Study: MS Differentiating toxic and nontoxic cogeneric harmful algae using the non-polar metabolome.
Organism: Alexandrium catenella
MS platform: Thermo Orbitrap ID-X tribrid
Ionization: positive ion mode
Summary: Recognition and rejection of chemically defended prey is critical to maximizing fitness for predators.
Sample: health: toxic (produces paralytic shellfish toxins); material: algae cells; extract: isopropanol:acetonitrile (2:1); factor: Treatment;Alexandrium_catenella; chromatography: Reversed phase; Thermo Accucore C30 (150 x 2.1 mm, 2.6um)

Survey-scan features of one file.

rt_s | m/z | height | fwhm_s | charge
184 | 783.430 | 4.8e5 | 3 | -
184 | 392.288 | 4.3e5 | 8 | -
184 | 614.499 | 2.4e6 | 3 | 1
184 | 758.557 | 2.2e6 | 4 | 1
184 | 884.604 | 5.9e5 | 7 | -
184 | 661.465 | 4.5e5 | 5 | -
185 | 1066.652 | 2.8e6 | 4 | 1
185 | 788.531 | 1.4e6 | 2 | 1
185 | 742.583 | 1.4e6 | 5 | -
185 | 880.652 | 1.1e6 | 6 | 1
185 | 868.570 | 1.1e6 | 2 | -
185 | 824.565 | 9.6e5 | 3 | 1
185 | 338.342 | 9.5e5 | 5 | -
185 | 822.609 | 4.7e5 | 3 | -
185 | 675.677 | 4.3e5 | 4 | -
185 | 670.504 | 4.0e5 | 2 | -
186 | 939.675 | 1.2e6 | 9 | -
186 | 796.572 | 7.4e5 | 5 | -
187 | 708.562 | 1.4e6 | 5 | 1
187 | 792.898 | 1.2e6 | 3 | -
187 | 743.586 | 9.2e5 | 3 | -
187 | 793.912 | 7.8e5 | 3 | -
187 | 196.772 | 5.7e5 | 3 | -
187 | 781.344 | 5.5e5 | 5 | -
187 | 785.576 | 4.3e5 | 8 | -
187 | 760.573 | 4.1e6 | 4 | 1
187 | 1616.014 | 2.8e6 | 3 | 1
187 | 635.467 | 2.0e6 | 3 | -
187 | 173.448 | 1.5e6 | 3 | -
187 | 636.471 | 1.5e6 | 3 | -
187 | 780.354 | 1.3e6 | 3 | -
187 | 333.242 | 1.0e6 | 2 | -
187 | 600.483 | 1.0e6 | 4 | -
187 | 768.540 | 8.7e5 | 2 | -
187 | 1618.174 | 7.5e5 | 3 | 1
187 | 1850.493 | 7.3e5 | 4 | -
187 | 835.477 | 7.1e5 | 3 | -
187 | 1521.049 | 5.4e5 | 3 | -
187 | 1783.857 | 4.3e5 | 4 | -
187 | 940.678 | 4.2e5 | 8 | -
188 | 1611.059 | 3.9e6 | 4 | 1
188 | 1439.022 | 3.0e6 | 4 | 1
188 | 173.449 | 1.7e6 | 7 | -
188 | 840.543 | 1.3e6 | 3 | -
188 | 884.625 | 7.5e5 | 5 | -
188 | 797.519 | 6.6e5 | 3 | -
188 | 622.525 | 2.7e6 | 4 | 1
188 | 938.672 | 1.8e6 | 9 | -
188 | 670.468 | 1.4e6 | 5 | 1
188 | 826.546 | 1.0e6 | 3 | -
188 | 784.573 | 9.0e5 | 7 | -
188 | 896.683 | 4.6e5 | 4 | -
189 | 832.593 | 1.4e6 | 3 | -
189 | 1028.630 | 9.4e5 | 3 | 1
189 | 383.400 | 5.7e5 | 4 | -
189 | 662.499 | 4.2e5 | 3 | -
190 | 605.420 | 1.5e6 | 4 | 1
190 | 843.502 | 1.1e6 | 3 | 1
190 | 930.645 | 5.5e5 | 6 | -
190 | 1386.922 | 4.0e5 | 2 | -
191 | 838.546 | 3.7e6 | 3 | 1
191 | 758.593 | 2.7e6 | 3 | 1
191 | 405.213 | 1.2e6 | 6 | -
191 | 830.614 | 8.9e5 | 7 | 1
191 | 616.515 | 8.7e5 | 3 | -
191 | 1231.815 | 8.5e5 | 3 | 1
191 | 649.458 | 8.3e5 | 3 | -
191 | 587.410 | 8.3e5 | 3 | -
191 | 331.227 | 6.9e5 | 3 | -
191 | 643.376 | 4.9e5 | 3 | -
191 | 929.603 | 4.0e5 | 2 | -
191 | 787.464 | 1.0e6 | 4 | 1
191 | 870.588 | 8.7e5 | 4 | 1
191 | 809.446 | 4.3e5 | 2 | -
191 | 478.389 | 4.3e5 | 4 | -
191 | 906.538 | 4.0e5 | 3 | -
192 | 664.536 | 1.4e6 | 3 | 1
192 | 818.578 | 1.0e6 | 2 | 1
192 | 436.342 | 8.6e5 | 6 | -
192 | 880.650 | 4.4e5 | 5 | 1
192 | 795.502 | 3.3e6 | 3 | 1
192 | 670.504 | 1.0e6 | 4 | 1
192 | 1228.865 | 7.6e5 | 4 | 1
192 | 743.471 | 7.1e5 | 3 | -
192 | 565.404 | 5.8e5 | 4 | -
192 | 976.664 | 4.1e5 | 3 | 1
193 | 642.473 | 1.0e6 | 10 | 1
193 | 814.583 | 9.4e5 | 3 | -
193 | 760.549 | 8.5e5 | 3 | -
193 | 1116.668 | 7.1e5 | 4 | -
193 | 1016.636 | 2.2e6 | 4 | 1
193 | 738.515 | 1.9e6 | 4 | 1
193 | 842.614 | 5.3e5 | 4 | -
194 | 762.588 | 1.4e6 | 4 | 1
194 | 952.688 | 4.9e5 | 4 | 1
194 | 768.599 | 4.7e5 | 4 | 1
194 | 962.573 | 4.6e5 | 3 | -
194 | 1767.185 | 1.2e6 | 2 | 1
194 | 865.322 | 5.8e5 | 3 | -
194 | 856.557 | 5.1e5 | 3 | -
195 | 838.619 | 8.5e5 | 4 | -
195 | 578.499 | 2.8e6 | 4 | 1
195 | 728.567 | 2.3e6 | 5 | 1
197 | 674.520 | 3.2e6 | 4 | 1
197 | 936.692 | 1.4e6 | 8 | -
197 | 627.531 | 9.0e5 | 6 | -
197 | 882.666 | 6.8e5 | 4 | -
197 | 1181.340 | 8.9e5 | 4 | -
197 | 1850.508 | 7.0e5 | 4 | -
198 | 840.562 | 2.5e6 | 5 | 1
198 | 173.449 | 2.2e6 | 4 | -
198 | 1931.425 | 1.2e6 | 2 | -
198 | 616.515 | 4.5e6 | 4 | 1
198 | 173.448 | 2.2e6 | 4 | -
198 | 1930.921 | 1.9e6 | 3 | 1
198 | 778.714 | 1.3e6 | 4 | -
198 | 716.567 | 1.1e6 | 4 | 1
198 | 1556.131 | 8.7e5 | 3 | -
198 | 1445.109 | 8.3e5 | 3 | -
198 | 767.493 | 5.8e5 | 3 | -
198 | 193.268 | 4.6e5 | 4 | -
199 | 1425.006 | 2.7e6 | 4 | 1
199 | 766.504 | 1.6e6 | 4 | -
199 | 937.696 | 9.8e5 | 8 | -
199 | 791.541 | 9.2e5 | 3 | -
199 | 779.729 | 7.3e5 | 4 | -
199 | 465.514 | 5.6e5 | 4 | -
199 | 808.524 | 3.8e6 | 4 | 1
199 | 1566.119 | 2.7e6 | 5 | 1
199 | 858.540 | 1.9e6 | 3 | 1
200 | 698.499 | 1.4e6 | 3 | -
200 | 740.546 | 1.3e6 | 7 | -
200 | 736.512 | 6.3e5 | 3 | -
200 | 636.520 | 7.8e5 | 3 | -
201 | 602.499 | 2.8e6 | 4 | 1
201 | 816.598 | 8.5e5 | 3 | -
201 | 862.541 | 8.4e5 | 2 | -
201 | 638.964 | 8.2e5 | 2 | -
201 | 900.551 | 5.4e5 | 2 | -
201 | 830.614 | 4.4e5 | 4 | -
202 | 928.599 | 1.3e6 | 4 | 1
202 | 816.562 | 6.6e5 | 3 | -
202 | 834.540 | 5.5e5 | 3 | 1
202 | 824.646 | 4.7e5 | 4 | 1
202 | 903.667 | 4.1e6 | 3 | 1
202 | 536.588 | 5.1e5 | 4 | -
202 | 1006.591 | 5.0e5 | 3 | -
202 | 1004.593 | 4.1e5 | 2 | -
202 | 929.663 | 3.9e5 | 2 | -
203 | 954.615 | 1.7e6 | 6 | 1
203 | 865.578 | 1.6e6 | 4 | -
203 | 798.588 | 3.5e6 | 4 | -
203 | 811.497 | 9.2e5 | 4 | 1
203 | 959.570 | 4.2e5 | 4 | 1
204 | 874.619 | 3.9e6 | 4 | 1
204 | 787.693 | 1.1e6 | 7 | 1
204 | 778.538 | 4.7e5 | 4 | 1
204 | 604.551 | 4.2e5 | 4 | 1
204 | 562.504 | 1.1e6 | 4 | 1
204 | 746.533 | 7.3e5 | 4 | 1
204 | 754.583 | 6.3e5 | 4 | 1
204 | 894.944 | 4.9e5 | 3 | 1
204 | 485.515 | 4.1e5 | 4 | 1
205 | 815.805 | 3.4e6 | 3 | 1
205 | 419.397 | 3.4e6 | 5 | 1
205 | 442.473 | 2.7e6 | 6 | 1
205 | 470.504 | 1.9e6 | 4 | 1
205 | 880.928 | 1.8e6 | 3 | 1
205 | 1212.213 | 1.5e6 | 3 | 1
205 | 539.428 | 6.4e5 | 4 | -
205 | 835.641 | 5.5e5 | 3 | 1
205 | 512.551 | 4.5e5 | 4 | 1
205 | 597.520 | 4.0e5 | 4 | 1
205 | 441.453 | 2.0e6 | 6 | 1
205 | 859.539 | 1.3e6 | 4 | 1
205 | 455.468 | 5.0e5 | 4 | 1
205 | 977.839 | 4.6e5 | 3 | 1
205 | 581.431 | 4.0e5 | 3 | 1
206 | 748.572 | 1.4e6 | 6 | 1
206 | 1256.736 | 6.3e5 | 4 | 1
206 | 762.565 | 6.1e5 | 4 | 1
206 | 776.594 | 1.4e6 | 4 | -
206 | 670.504 | 8.1e5 | 4 | 1
206 | 641.546 | 7.0e5 | 6 | 1
208 | 871.533 | 1.2e6 | 3 | 1
208 | 405.213 | 8.5e5 | 14 | -
208 | 780.620 | 7.7e5 | 4 | 1
208 | 800.567 | 7.2e5 | 3 | 2
208 | 478.389 | 5.0e5 | 3 | 1
208 | 956.638 | 1.5e6 | 4 | 1
208 | 436.342 | 8.6e5 | 5 | 1
208 | 642.473 | 7.8e5 | 4 | 1
208 | 811.462 | 6.1e5 | 7 | 1
208 | 492.405 | 4.5e5 | 7 | -
208 | 626.536 | 4.2e5 | 5 | 1
209 | 798.588 | 4.4e6 | 4 | 1
209 | 866.578 | 4.3e6 | 4 | 1
209 | 824.604 | 2.3e6 | 4 | 1
209 | 780.599 | 1.7e6 | 4 | 1
209 | 894.609 | 7.7e5 | 4 | 1
209 | 760.573 | 7.2e5 | 3 | 1
209 | 943.662 | 6.6e5 | 3 | 1
209 | 832.557 | 4.3e5 | 5 | 1
209 | 724.572 | 3.1e6 | 4 | 1
209 | 938.672 | 1.5e6 | 6 | 1
209 | 626.478 | 1.2e6 | 4 | 1
209 | 371.316 | 8.3e5 | 9 | -
209 | 392.288 | 4.2e5 | 9 | -
209 | 686.557 | 4.1e5 | 3 | 1
210 | 678.509 | 2.3e6 | 3 | 1
210 | 1585.068 | 2.5e6 | 3 | 1
210 | 789.479 | 2.3e6 | 6 | 1
210 | 787.523 | 2.0e6 | 4 | 1
210 | 812.555 | 1.7e6 | 4 | 1
210 | 1551.014 | 1.6e6 | 3 | 1
210 | 1685.098 | 1.6e6 | 3 | 1
210 | 1568.041 | 1.0e6 | 3 | 1
210 | 1585.569 | 1.0e6 | 3 | 2
210 | 690.531 | 6.9e5 | 6 | 1
210 | 1668.072 | 6.9e5 | 3 | 1
210 | 788.526 | 6.2e5 | 3 | -
210 | 879.594 | 5.8e5 | 3 | 1
210 | 854.602 | 5.5e5 | 4 | 1
210 | 624.462 | 5.1e5 | 4 | 1
210 | 1635.082 | 4.4e5 | 3 | 2
210 | 912.586 | 4.0e5 | 4 | 1
210 | 523.472 | 4.0e5 | 3 | -
210 | 938.708 | 4.0e5 | 6 | 1
210 | 1685.599 | 3.8e5 | 3 | 1
211 | 794.578 | 1.2e6 | 4 | 1
211 | 447.347 | 6.6e5 | 4 | 1
211 | 1651.046 | 6.0e5 | 4 | 1
211 | 889.511 | 5.4e5 | 6 | 1
211 | 952.687 | 4.2e5 | 9 | -
211 | 698.557 | 1.6e6 | 4 | 1
211 | 710.557 | 1.1e6 | 3 | 1
211 | 752.567 | 9.9e5 | 3 | -
211 | 1210.813 | 7.0e5 | 3 | 1
211 | 716.546 | 5.3e5 | 3 | -
211 | 970.654 | 4.7e5 | 3 | -
212 | 792.562 | 6.1e5 | 4 | 1
212 | 831.097 | 4.0e5 | 2 | -
213 | 930.615 | 1.1e6 | 5 | 1
213 | 828.656 | 6.7e5 | 3 | 1
213 | 771.502 | 4.9e5 | 3 | -
213 | 853.579 | 5.0e5 | 3 | -
214 | 810.541 | 4.3e6 | 5 | 1
214 | 842.577 | 7.6e5 | 5 | 1
214 | 874.619 | 6.3e5 | 3 | 1
214 | 793.558 | 3.0e6 | 4 | 1
214 | 1099.639 | 1.6e6 | 5 | 1
214 | 736.593 | 5.9e5 | 3 | -
214 | 203.780 | 5.0e5 | 5 | -
215 | 639.494 | 3.5e6 | 4 | 1
215 | 173.449 | 2.3e6 | 2 | -
215 | 656.521 | 2.3e6 | 3 | 1
215 | 770.593 | 9.4e5 | 5 | -
215 | 423.431 | 5.2e5 | 2 | -
215 | 490.447 | 2.7e6 | 4 | 1
215 | 1674.237 | 2.0e6 | 2 | 1
215 | 821.270 | 1.5e6 | 4 | -
215 | 808.050 | 1.3e6 | 4 | -
215 | 762.528 | 8.3e5 | 4 | -
215 | 1850.501 | 6.0e5 | 4 | -
215 | 822.284 | 5.9e5 | 4 | -
216 | 956.631 | 1.4e6 | 3 | 1
216 | 812.604 | 1.3e6 | 4 | 1
216 | 809.039 | 6.4e5 | 5 | -
216 | 905.515 | 9.3e5 | 4 | -
216 | 700.551 | 3.8e5 | 4 | -
217 | 867.594 | 2.4e6 | 4 | 1
217 | 173.448 | 1.6e6 | 4 | -
217 | 626.478 | 1.2e6 | 4 | -
217 | 883.533 | 1.0e6 | 3 | 1
217 | 623.504 | 9.5e5 | 4 | 1
217 | 923.680 | 5.0e5 | 6 | -
217 | 352.357 | 4.7e5 | 4 | -
218 | 1635.094 | 4.2e5 | 3 | -
218 | 531.408 | 3.6e6 | 3 | 1
218 | 662.476 | 4.0e5 | 5 | -
219 | 747.502 | 2.3e6 | 4 | 1
219 | 1495.085 | 1.4e6 | 3 | 1
219 | 553.390 | 1.1e6 | 3 | 1
219 | 632.528 | 9.2e5 | 3 | 1
219 | 1527.112 | 6.2e5 | 3 | -
219 | 1505.130 | 3.9e5 | 3 | -
219 | 1256.897 | 2.0e6 | 4 | 1
219 | 576.466 | 1.8e6 | 4 | 1
219 | 698.499 | 1.6e6 | 4 | 1
219 | 748.549 | 1.1e6 | 3 | 1
219 | 1036.618 | 6.7e5 | 3 | -
220 | 966.682 | 2.8e6 | 4 | 1
220 | 618.513 | 1.2e6 | 4 | -
220 | 726.531 | 1.1e6 | 4 | 1
220 | 429.373 | 1.1e6 | 4 | 1
220 | 1232.736 | 9.0e5 | 6 | 1
220 | 768.578 | 8.4e5 | 4 | 1
220 | 886.571 | 6.6e5 | 3 | 1
220 | 782.593 | 3.8e5 | 4 | -
220 | 786.624 | 2.4e6 | 4 | 1
220 | 657.449 | 1.9e6 | 3 | 1
220 | 680.525 | 1.4e6 | 4 | 1
220 | 892.593 | 5.3e5 | 4 | -
221 | 740.604 | 2.0e6 | 4 | 1
221 | 726.588 | 1.2e6 | 4 | 1
221 | 956.630 | 1.1e6 | 4 | 1
221 | 411.431 | 5.7e5 | 4 | 1
221 | 679.504 | 4.5e5 | 5 | 1
222 | 1066.813 | 1.1e6 | 4 | 1
222 | 692.567 | 5.9e5 | 4 | 1
222 | 936.692 | 5.7e5 | 9 | 1
222 | 436.342 | 1.2e6 | 9 | -
222 | 703.505 | 9.3e5 | 4 | 1
222 | 478.389 | 9.2e5 | 8 | 1
222 | 416.373 | 5.0e5 | 8 | -
222 | 1339.908 | 4.9e5 | 4 | 1
222 | 492.405 | 4.7e5 | 9 | -
222 | 640.588 | 4.6e5 | 4 | 1
223 | 821.588 | 1.4e6 | 5 | -
223 | 697.423 | 5.0e5 | 4 | 1
224 | 1144.699 | 2.0e6 | 5 | 1
224 | 807.573 | 9.3e5 | 5 | 1
224 | 810.540 | 8.6e5 | 5 | 1
224 | 867.594 | 6.2e5 | 4 | 1
224 | 1149.654 | 6.0e5 | 4 | 1
224 | 882.645 | 4.3e5 | 4 | 1
225 | 766.547 | 9.1e5 | 7 | 1
225 | 771.502 | 8.0e5 | 4 | 1
225 | 413.266 | 5.1e5 | 7 | -
225 | 1044.668 | 4.8e5 | 4 | 1
225 | 982.646 | 3.8e5 | 4 | 1
226 | 797.518 | 1.8e6 | 4 | 1
226 | 798.588 | 1.1e6 | 7 | -
226 | 675.492 | 1.1e6 | 4 | -
226 | 866.650 | 1.0e6 | 3 | 1
226 | 717.526 | 1.0e6 | 4 | 1
226 | 820.593 | 5.3e5 | 3 | -
226 | 631.502 | 4.9e5 | 3 | 1
226 | 924.692 | 4.3e5 | 6 | 1
226 | 670.537 | 3.7e6 | 5 | 1
226 | 792.563 | 2.6e6 | 8 | 1
226 | 858.645 | 8.2e5 | 9 | 1
226 | 636.520 | 4.7e5 | 3 | 1
226 | 609.520 | 4.1e5 | 4 | 1
226 | 586.483 | 3.8e5 | 3 | -
227 | 445.368 | 8.1e5 | 3 | 1
227 | 960.662 | 5.0e5 | 3 | 1
227 | 956.638 | 4.7e5 | 3 | -
227 | 633.449 | 4.3e5 | 2 | -
227 | 628.494 | 2.0e6 | 3 | 1
227 | 611.536 | 1.1e6 | 5 | 1
227 | 842.650 | 7.8e5 | 3 | 1
227 | 712.572 | 5.2e5 | 2 | 1
227 | 902.614 | 4.5e5 | 3 | 1
228 | 890.572 | 5.1e5 | 2 | -
228 | 918.549 | 4.1e5 | 4 | 1
229 | 809.588 | 3.8e6 | 6 | -
229 | 881.610 | 1.6e6 | 5 | 1
229 | 1070.683 | 1.4e6 | 4 | 1
229 | 795.574 | 2.6e6 | 7 | 1
229 | 576.462 | 1.3e6 | 6 | -
230 | 173.448 | 2.2e6 | 3 | -
230 | 810.591 | 2.2e6 | 4 | 1
230 | 807.083 | 1.7e6 | 5 | -
230 | 808.098 | 1.0e6 | 6 | -
230 | 200.277 | 4.7e5 | 6 | -
231 | 1612.194 | 1.9e6 | 4 | -
231 | 794.203 | 1.8e6 | 4 | -
231 | 1624.188 | 1.7e6 | 6 | -
231 | 1500.168 | 1.6e6 | 3 | -
231 | 799.593 | 1.1e6 | 3 | -
231 | 1223.387 | 8.7e5 | 4 | -
231 | 795.192 | 8.3e5 | 4 | -
231 | 200.276 | 5.6e5 | 6 | -
231 | 738.528 | 1.9e6 | 5 | 1
231 | 692.531 | 1.8e6 | 3 | 1
232 | 865.570 | 1.4e6 | 5 | -
232 | 922.677 | 1.1e6 | 5 | -
232 | 1850.515 | 6.6e5 | 6 | -
232 | 1622.684 | 6.1e5 | 5 | -
232 | 1622.181 | 3.0e6 | 6 | 1
232 | 173.449 | 1.9e6 | 4 | -
232 | 1625.192 | 7.3e5 | 6 | -
232 | 1611.691 | 7.0e5 | 6 | -
233 | 1481.069 | 2.7e6 | 3 | 1
233 | 728.567 | 2.3e6 | 4 | 1
233 | 446.420 | 1.0e6 | 3 | -
234 | 928.636 | 2.6e6 | 4 | 1
234 | 768.578 | 1.8e6 | 4 | 1
234 | 890.573 | 8.2e5 | 3 | 1
234 | 445.368 | 6.3e5 | 3 | -
234 | 678.509 | 4.4e6 | 4 | 1
234 | 726.531 | 1.9e6 | 4 | 1
234 | 782.593 | 1.0e6 | 3 | 1
234 | 823.087 | 8.4e5 | 2 | -
234 | 474.452 | 3.8e5 | 2 | -
235 | 950.618 | 7.5e5 | 3 | -
235 | 790.560 | 4.3e5 | 4 | -
235 | 726.588 | 2.1e6 | 4 | 1
235 | 573.488 | 8.6e5 | 5 | 1
